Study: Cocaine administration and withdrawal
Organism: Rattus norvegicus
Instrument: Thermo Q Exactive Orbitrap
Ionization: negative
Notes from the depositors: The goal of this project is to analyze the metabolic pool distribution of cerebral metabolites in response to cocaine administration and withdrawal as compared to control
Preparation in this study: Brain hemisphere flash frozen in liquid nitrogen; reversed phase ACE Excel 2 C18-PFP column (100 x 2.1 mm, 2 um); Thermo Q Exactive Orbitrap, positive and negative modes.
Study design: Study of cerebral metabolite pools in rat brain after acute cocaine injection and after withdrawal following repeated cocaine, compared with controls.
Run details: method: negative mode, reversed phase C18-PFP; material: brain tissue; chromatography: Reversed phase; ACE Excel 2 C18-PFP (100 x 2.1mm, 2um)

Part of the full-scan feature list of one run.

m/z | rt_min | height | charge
320.3 | 5.16 | 1.4e4 | -
506.3 | 5.16 | 1.2e4 | 1
949.5 | 5.16 | 1.1e4 | -
489.3 | 5.16 | 9.8e3 | -
890.9 | 5.16 | 9.0e3 | -
389.2 | 5.16 | 8.3e3 | -
696.4 | 5.16 | 7.7e3 | -
692.2 | 5.16 | 7.2e3 | -
915.5 | 5.16 | 7.1e3 | -
811.4 | 5.16 | 6.9e3 | -
562.6 | 5.16 | 6.9e3 | -
889.3 | 5.16 | 6.7e3 | -
502.6 | 5.16 | 6.4e3 | -
378.3 | 5.16 | 6.3e3 | -
398.2 | 5.16 | 3.0e4 | -
229.1 | 5.16 | 2.2e4 | 1
476.6 | 5.16 | 2.0e4 | -
515.4 | 5.16 | 1.7e4 | -
818.2 | 5.16 | 1.4e4 | -
493.4 | 5.16 | 1.4e4 | -
791.0 | 5.16 | 1.4e4 | -
459.3 | 5.16 | 1.2e4 | -
625.6 | 5.16 | 1.2e4 | -
93.0 | 5.16 | 1.1e4 | -
414.3 | 5.16 | 1.1e4 | -
744.6 | 5.16 | 8.9e3 | -
564.2 | 5.16 | 8.5e3 | -
214.3 | 5.16 | 7.9e3 | -
774.9 | 5.16 | 7.7e3 | -
803.2 | 5.16 | 7.3e3 | -
554.4 | 5.16 | 7.2e3 | -
903.2 | 5.16 | 6.6e3 | -
435.3 | 5.16 | 6.2e3 | -
805.9 | 5.16 | 6.1e3 | -
761.0 | 5.16 | 6.0e3 | -
151.1 | 5.16 | 5.9e3 | -
283.3 | 5.17 | 4.7e4 | 1
496.2 | 5.17 | 4.2e4 | -
495.4 | 5.17 | 4.0e4 | -
705.1 | 5.17 | 3.2e4 | 1
402.2 | 5.17 | 2.3e4 | -
401.2 | 5.17 | 2.2e4 | -
664.4 | 5.17 | 2.2e4 | -
759.0 | 5.17 | 2.1e4 | -
203.2 | 5.17 | 2.1e4 | -
363.2 | 5.17 | 1.9e4 | -
427.4 | 5.17 | 1.4e4 | -
717.5 | 5.17 | 1.3e4 | -
863.3 | 5.17 | 1.2e4 | -
748.5 | 5.17 | 1.1e4 | -
749.7 | 5.17 | 1.0e4 | -
765.2 | 5.17 | 1.0e4 | -
627.3 | 5.17 | 8.6e3 | -
308.5 | 5.17 | 8.2e3 | -
152.0 | 5.17 | 6.5e3 | -
528.1 | 5.17 | 5.9e3 | -
766.4 | 5.18 | 2.2e4 | -
184.1 | 5.18 | 1.7e4 | -
727.2 | 5.18 | 1.3e4 | -
810.6 | 5.18 | 1.2e4 | 1
768.2 | 5.18 | 1.2e4 | -
765.6 | 5.18 | 9.8e3 | -
353.3 | 5.18 | 8.3e3 | -
344.3 | 5.18 | 8.2e3 | -
700.5 | 5.18 | 6.6e3 | -
488.3 | 5.18 | 6.4e3 | -
985.9 | 5.18 | 6.3e3 | -
263.2 | 5.18 | 3.0e4 | -
649.2 | 5.18 | 2.0e4 | -
385.3 | 5.18 | 1.9e4 | -
264.2 | 5.18 | 1.3e4 | -
483.3 | 5.18 | 1.0e4 | -
907.7 | 5.18 | 8.5e3 | -
885.3 | 5.18 | 8.1e3 | -
802.4 | 5.18 | 8.1e3 | -
916.5 | 5.18 | 7.1e3 | -
628.1 | 5.18 | 6.6e3 | -
324.3 | 5.18 | 6.1e3 | -
674.7 | 5.18 | 6.0e3 | -
444.4 | 5.18 | 5.8e3 | -
285.3 | 5.19 | 5.4e4 | -
433.3 | 5.19 | 3.9e4 | 1
291.3 | 5.19 | 2.2e4 | -
417.2 | 5.19 | 1.3e4 | -
536.6 | 5.19 | 1.2e4 | -
756.8 | 5.19 | 1.2e4 | -
384.4 | 5.19 | 1.0e4 | -
752.6 | 5.19 | 1.0e4 | -
163.1 | 5.19 | 9.0e3 | -
864.9 | 5.19 | 8.5e3 | -
894.1 | 5.19 | 8.1e3 | -
161.1 | 5.19 | 7.9e3 | -
467.3 | 5.19 | 6.8e3 | -
380.4 | 5.19 | 6.1e3 | -
510.4 | 5.19 | 5.8e3 | -
993.7 | 5.20 | 2.7e4 | -
859.2 | 5.20 | 1.6e4 | 1
388.2 | 5.20 | 1.4e4 | -
834.6 | 5.20 | 1.1e4 | -
816.3 | 5.20 | 1.0e4 | -
848.9 | 5.20 | 8.5e3 | -
771.2 | 5.20 | 7.4e3 | -
979.2 | 5.20 | 6.3e3 | -
888.1 | 5.20 | 6.3e3 | -
387.0 | 5.20 | 2.0e4 | -
541.3 | 5.20 | 1.9e4 | -
562.8 | 5.20 | 1.6e4 | -
185.1 | 5.20 | 1.4e4 | -
895.1 | 5.20 | 1.3e4 | -
410.5 | 5.20 | 1.3e4 | -
629.2 | 5.20 | 1.0e4 | 1
820.3 | 5.20 | 9.4e3 | -
832.4 | 5.20 | 9.1e3 | -
395.3 | 5.20 | 8.7e3 | -
909.7 | 5.20 | 8.0e3 | -
454.3 | 5.20 | 7.6e3 | -
518.4 | 5.20 | 6.8e3 | -
769.5 | 5.20 | 6.3e3 | -
770.2 | 5.20 | 6.3e3 | -
326.4 | 5.20 | 5.9e3 | -
801.4 | 5.21 | 1.5e4 | -
868.2 | 5.21 | 1.5e4 | -
825.4 | 5.21 | 1.2e4 | -
966.6 | 5.21 | 9.3e3 | -
794.1 | 5.21 | 8.1e3 | -
169.1 | 5.21 | 7.5e3 | -
352.3 | 5.21 | 7.4e3 | -
647.3 | 5.21 | 6.9e3 | -
468.3 | 5.21 | 6.8e3 | -
243.2 | 5.22 | 2.6e4 | -
403.2 | 5.22 | 2.2e4 | -
565.4 | 5.22 | 2.2e4 | 1
371.0 | 5.22 | 1.8e4 | -
840.4 | 5.22 | 1.7e4 | -
390.0 | 5.22 | 1.7e4 | -
480.5 | 5.22 | 1.5e4 | -
703.5 | 5.22 | 1.4e4 | -
680.3 | 5.22 | 1.3e4 | -
404.4 | 5.22 | 1.3e4 | -
818.2 | 5.22 | 1.2e4 | -
828.5 | 5.22 | 1.2e4 | -
833.2 | 5.22 | 1.1e4 | -
689.4 | 5.22 | 7.5e3 | -
350.2 | 5.22 | 6.7e3 | -
422.2 | 5.22 | 6.0e3 | -
964.2 | 5.22 | 3.5e4 | -
381.0 | 5.22 | 3.5e4 | -
358.2 | 5.22 | 1.9e4 | -
585.1 | 5.22 | 1.6e4 | -
791.5 | 5.22 | 1.5e4 | -
306.3 | 5.22 | 1.5e4 | -
842.0 | 5.22 | 1.3e4 | -
486.5 | 5.22 | 1.3e4 | -
847.4 | 5.22 | 1.2e4 | -
612.7 | 5.22 | 1.1e4 | -
416.1 | 5.22 | 1.0e4 | -
671.3 | 5.22 | 1.0e4 | -
584.1 | 5.22 | 8.5e3 | -
349.2 | 5.22 | 8.4e3 | -
812.1 | 5.22 | 7.0e3 | -
930.1 | 5.22 | 6.9e3 | -
998.5 | 5.22 | 6.7e3 | -
238.2 | 5.23 | 4.9e4 | -
476.9 | 5.23 | 4.4e4 | 1
357.2 | 5.23 | 3.4e4 | -
516.4 | 5.23 | 2.8e4 | -
859.9 | 5.23 | 2.6e4 | -
928.0 | 5.23 | 2.5e4 | -
418.4 | 5.23 | 2.4e4 | 1
594.7 | 5.23 | 2.0e4 | -
473.2 | 5.23 | 2.0e4 | -
485.4 | 5.23 | 2.0e4 | -
521.1 | 5.23 | 1.8e4 | -
585.9 | 5.23 | 1.6e4 | -
911.2 | 5.23 | 1.5e4 | -
431.3 | 5.23 | 1.4e4 | -
560.4 | 5.23 | 1.3e4 | -
672.4 | 5.23 | 1.3e4 | 1
158.2 | 5.23 | 1.1e4 | -
655.4 | 5.23 | 9.7e3 | -
668.5 | 5.23 | 8.8e3 | -
509.0 | 5.23 | 6.7e3 | -
548.5 | 5.24 | 4.9e4 | -
547.0 | 5.24 | 4.5e4 | -
435.4 | 5.24 | 3.4e4 | -
347.3 | 5.24 | 2.8e4 | -
364.3 | 5.24 | 2.6e4 | -
343.3 | 5.24 | 2.1e4 | -
205.2 | 5.24 | 1.8e4 | -
177.4 | 5.24 | 1.7e4 | -
608.2 | 5.24 | 1.7e4 | -
581.2 | 5.24 | 1.6e4 | -
464.9 | 5.24 | 1.6e4 | -
369.3 | 5.24 | 1.6e4 | -
582.1 | 5.24 | 1.5e4 | -
790.5 | 5.24 | 1.3e4 | -
143.1 | 5.24 | 1.3e4 | -
720.0 | 5.24 | 1.3e4 | -
87.0 | 5.24 | 1.2e4 | -
542.5 | 5.24 | 1.2e4 | -
